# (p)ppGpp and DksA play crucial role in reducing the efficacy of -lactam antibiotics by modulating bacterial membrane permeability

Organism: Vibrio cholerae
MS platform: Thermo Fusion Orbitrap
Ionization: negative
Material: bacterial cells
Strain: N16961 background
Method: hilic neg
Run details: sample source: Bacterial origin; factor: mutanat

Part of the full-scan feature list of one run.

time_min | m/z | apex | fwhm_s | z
0.52 | 131.071 | 4.9e3 | 23 | -
0.52 | 167.071 | 4.9e3 | 16 | -
0.55 | 362.784 | 7.4e3 | 43 | -
0.55 | 173.551 | 5.8e3 | 14 | -
0.55 | 294.835 | 4.9e3 | 30 | -
0.58 | 136.863 | 8.0e3 | 16 | -
0.58 | 453.229 | 5.9e3 | 46 | -
0.58 | 334.784 | 5.0e3 | 34 | -
0.58 | 298.911 | 4.9e3 | 19 | -
0.61 | 120.929 | 9.4e3 | 16 | -
0.61 | 242.221 | 5.5e3 | 16 | -
0.64 | 102.064 | 5.8e3 | 23 | -
0.64 | 776.293 | 5.4e3 | 27 | -
0.64 | 280.820 | 5.2e3 | 14 | -
0.64 | 490.591 | 5.0e3 | 41 | -
0.67 | 155.911 | 5.1e3 | 9 | -
0.67 | 125.035 | 4.9e3 | 16 | -
0.67 | 418.656 | 4.8e3 | 12 | -
0.70 | 144.045 | 6.4e3 | 53 | -
0.70 | 498.662 | 6.2e3 | 23 | -
0.70 | 192.959 | 6.0e3 | 9 | -
0.70 | 636.417 | 5.8e3 | 12 | -
0.73 | 748.341 | 6.0e3 | 16 | -
0.73 | 143.991 | 5.1e3 | 35 | -
0.76 | 460.761 | 5.8e3 | 44 | -
0.76 | 328.749 | 5.2e3 | 23 | -
0.76 | 209.853 | 5.1e3 | 11 | -
0.76 | 210.963 | 5.0e3 | 19 | -
0.79 | 357.719 | 6.8e3 | 35 | -
0.79 | 414.850 | 5.0e3 | 35 | -
0.79 | 270.880 | 4.9e3 | 18 | -
0.82 | 264.140 | 2.6e4 | 7 | -
0.82 | 281.121 | 2.3e4 | 5 | -
0.82 | 115.921 | 1.9e4 | 14 | -
0.82 | 143.915 | 1.3e4 | 14 | -
0.82 | 114.934 | 1.1e4 | 12 | -
0.82 | 194.906 | 1.1e4 | 11 | -
0.82 | 118.927 | 5.2e3 | 11 | -
0.85 | 117.929 | 3.2e4 | 12 | -
0.85 | 259.816 | 1.3e4 | 12 | -
